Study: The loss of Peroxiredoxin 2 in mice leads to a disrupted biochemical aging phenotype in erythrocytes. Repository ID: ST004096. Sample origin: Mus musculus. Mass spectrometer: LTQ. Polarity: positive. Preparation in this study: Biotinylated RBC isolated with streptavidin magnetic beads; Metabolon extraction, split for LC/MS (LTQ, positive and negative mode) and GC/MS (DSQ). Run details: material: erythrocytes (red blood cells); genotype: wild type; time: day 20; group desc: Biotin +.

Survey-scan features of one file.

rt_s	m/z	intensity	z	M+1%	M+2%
70	657.0	1.3e4	1	16	-
70	962.6	6.5e3	-	-	-
71	444.8	1.5e4	-	-	-
71	443.0	1.4e4	-	-	-
71	273.1	1.4e4	-	-	-
71	274.2	6.3e3	-	-	-
71	330.0	1.7e4	-	-	-
71	289.0	1.6e4	-	-	-
71	412.2	6.5e3	-	-	-
71	289.1	1.3e4	-	-	-
71	214.1	1.0e4	-	-	-
72	224.0	2.0e4	-	-	-
72	178.1	1.9e4	-	-	-
72	175.1	1.1e4	-	-	-
72	340.9	7.6e3	-	-	-
72	331.1	6.9e3	-	-	-
72	744.0	1.6e4	1	27	10
72	159.1	1.6e4	-	-	-
72	428.1	1.4e4	-	-	-
73	205.1	3.3e4	-	-	-
73	126.1	1.8e4	-	-	-
73	216.2	1.2e4	-	-	-
73	117.1	1.2e4	-	-	-
73	134.2	8.7e3	-	-	-
73	122.2	8.3e3	-	-	-
73	232.1	6.6e3	-	-	-
73	103.2	1.4e4	-	-	-
73	231.1	1.0e4	-	-	-
73	190.1	8.9e3	-	-	-
73	128.2	8.3e3	-	-	-
73	113.2	7.2e3	-	-	-
74	234.0	3.3e4	-	-	-
74	412.3	9.2e3	-	-	-
74	471.1	6.5e3	-	-	-
74	349.0	5.9e4	1	20	-
74	183.1	1.8e4	-	-	-
74	685.9	1.3e4	-	-	-
74	411.2	1.0e4	-	-	-
74	332.6	3.7e4	-	-	-
74	333.2	1.3e4	-	-	-
74	508.2	9.7e3	-	-	-
74	762.7	7.6e3	1	31	-
74	701.9	6.3e3	1	11	-
75	115.1	1.4e4	-	-	-
75	142.2	6.4e3	-	-	-
75	383.2	3.7e4	1	21	-
75	104.2	1.2e4	-	-	-
75	354.1	9.0e3	-	-	-
76	247.1	1.3e4	-	-	-
76	382.2	9.2e3	-	-	-
76	252.1	6.5e3	-	-	-
76	344.1	4.3e4	1	22	11
76	121.1	2.6e4	-	-	-
76	352.2	1.1e4	1	28	-
77	366.1	1.5e4	1	25	-
77	160.1	1.2e4	-	-	-
77	242.1	6.2e3	-	-	-
77	276.1	2.1e4	-	-	-
78	235.0	1.8e4	-	-	-
78	179.1	1.2e4	-	-	-
78	470.1	4.1e4	1	23	9
78	145.1	3.5e4	-	-	-
78	213.1	1.7e4	-	-	-
78	556.1	1.4e4	-	-	-
78	578.8	1.2e4	1	38	-
78	312.2	9.6e3	-	-	-
78	237.1	7.8e3	-	-	-
79	209.2	1.8e4	-	-	-
79	278.4	1.2e4	-	-	-
79	238.0	1.1e4	-	-	-
79	147.1	3.8e4	-	-	-
79	274.1	2.4e4	-	-	-
79	131.1	1.5e4	-	-	-
80	163.1	2.2e4	-	-	-
80	424.1	1.2e4	1	29	-
80	146.2	1.1e4	-	-	-
80	314.1	8.9e3	-	-	-
80	230.1	8.5e3	-	-	-
80	410.1	8.4e3	-	-	-
80	385.2	1.6e4	-	-	-
80	476.9	9.3e3	-	-	-
80	198.1	4.6e4	-	-	-
80	292.1	2.5e4	-	-	-
80	667.1	6.1e3	-	-	-
80	110.2	6.0e3	-	-	-
81	639.8	3.9e4	-	-	-
81	366.0	3.0e4	1	13	-
81	579.8	2.6e4	1	19	-
81	399.9	2.4e4	-	-	-
81	326.1	1.2e4	-	-	-
81	299.1	1.1e4	-	-	-
81	433.1	1.0e4	-	-	-
81	428.9	9.6e3	-	-	-
81	421.2	8.3e3	-	-	-
81	337.2	7.9e3	-	-	-
81	397.8	7.5e3	-	-	-
81	388.1	6.7e3	-	-	-
81	703.2	6.6e3	-	-	-
81	333.6	1.9e4	-	-	-
81	336.8	1.6e4	-	-	-
81	338.0	1.4e4	-	-	-
81	434.5	1.0e4	1	29	-
81	484.1	9.8e3	-	-	-
81	409.1	9.0e3	-	-	-
81	382.3	7.9e3	-	-	-
81	362.2	6.6e3	-	-	-
81	374.1	6.4e3	-	-	-
81	413.9	6.1e3	-	-	-
81	666.0	2.9e4	-	-	-
81	320.1	2.9e4	1	31	-
81	355.1	2.4e4	1	26	22
81	334.0	1.2e4	-	-	-
81	504.2	1.1e4	-	-	-
81	634.9	8.7e3	-	-	-
81	414.9	8.2e3	-	-	-
81	342.4	7.1e3	-	-	-
81	340.2	6.2e3	-	-	-
82	228.3	7.3e3	-	-	-
83	428.1	6.9e3	-	-	-
83	380.0	3.3e4	1	20	-
83	199.0	3.2e4	-	-	-
83	262.2	1.0e4	-	-	-
83	154.1	9.9e3	-	-	-
83	244.1	7.3e3	-	-	-
83	253.1	6.3e3	-	-	-
84	388.2	2.1e4	1	22	-
84	775.2	1.3e4	1	27	16
84	267.1	7.2e3	-	-	-
84	238.1	1.3e4	-	-	-
85	328.2	2.0e4	-	-	-
85	232.1	1.2e4	-	-	-
85	218.1	2.5e4	-	-	-
85	362.1	1.8e4	1	23	-
85	329.9	1.3e4	1	36	-
85	366.1	7.8e3	-	-	-
86	114.2	3.3e4	-	-	-
86	233.2	1.4e4	-	-	-
86	322.1	4.7e4	1	21	-
86	208.1	1.1e4	-	-	-
86	411.3	8.4e3	-	-	-
86	287.0	7.7e3	-	-	-
87	268.1	1.7e4	-	-	-
87	132.1	5.9e4	-	-	-
87	149.0	3.0e4	-	-	-
87	365.1	7.6e3	-	-	-
87	230.1	7.0e3	-	-	-
88	164.0	2.8e4	-	-	-
89	121.1	3.5e4	-	-	-
89	166.1	3.1e4	-	-	-
89	411.6	1.3e4	-	-	-
89	259.9	8.1e3	-	-	-
89	180.1	3.2e4	-	-	-
89	234.0	3.1e4	-	-	-
89	190.1	1.1e4	-	-	-
89	287.3	6.8e3	-	-	-
90	285.1	1.6e4	-	-	-
90	366.2	1.5e4	-	-	-
90	315.1	1.1e4	-	-	-
90	318.9	7.8e3	-	-	-
90	404.5	6.9e3	-	-	-
90	590.1	2.4e4	-	-	-
90	323.4	2.3e4	-	-	-
90	265.9	2.1e4	-	-	-
90	322.2	1.5e4	-	-	-
90	283.0	1.4e4	-	-	-
90	291.0	1.2e4	-	-	-
90	301.3	1.2e4	-	-	-
90	536.4	1.1e4	1	30	-
90	459.2	1.0e4	-	-	-
90	320.2	9.8e3	-	-	-
90	300.2	9.1e3	-	-	-
90	298.1	9.1e3	-	-	-
90	272.1	8.9e3	-	-	-
90	447.0	7.6e3	1	36	-
90	302.9	7.5e3	-	-	-
90	362.0	7.4e3	-	-	-
90	326.3	7.3e3	-	-	-
90	358.3	6.2e3	-	-	-
91	157.1	3.4e4	-	-	-
91	241.0	2.0e4	-	-	-
91	402.8	1.9e4	-	-	-
91	321.3	1.3e4	-	-	-
91	265.0	1.1e4	-	-	-
91	412.8	9.7e3	-	-	-
91	289.0	6.3e3	-	-	-
91	402.1	2.0e4	-	-	-
91	528.1	1.6e4	-	-	-
92	334.1	7.1e3	-	-	-
92	279.0	4.2e4	-	-	-
92	336.4	1.3e4	-	-	-
92	329.3	1.2e4	-	-	-
92	380.1	3.8e4	1	24	12
92	304.1	7.1e3	-	-	-
93	126.1	6.1e4	-	-	-
93	237.1	6.7e3	-	-	-
93	669.1	2.0e4	-	-	-
93	249.0	7.7e3	-	-	-
94	487.8	1.1e4	1	41	14
94	253.1	8.1e3	-	-	-
94	122.2	1.0e4	-	-	-
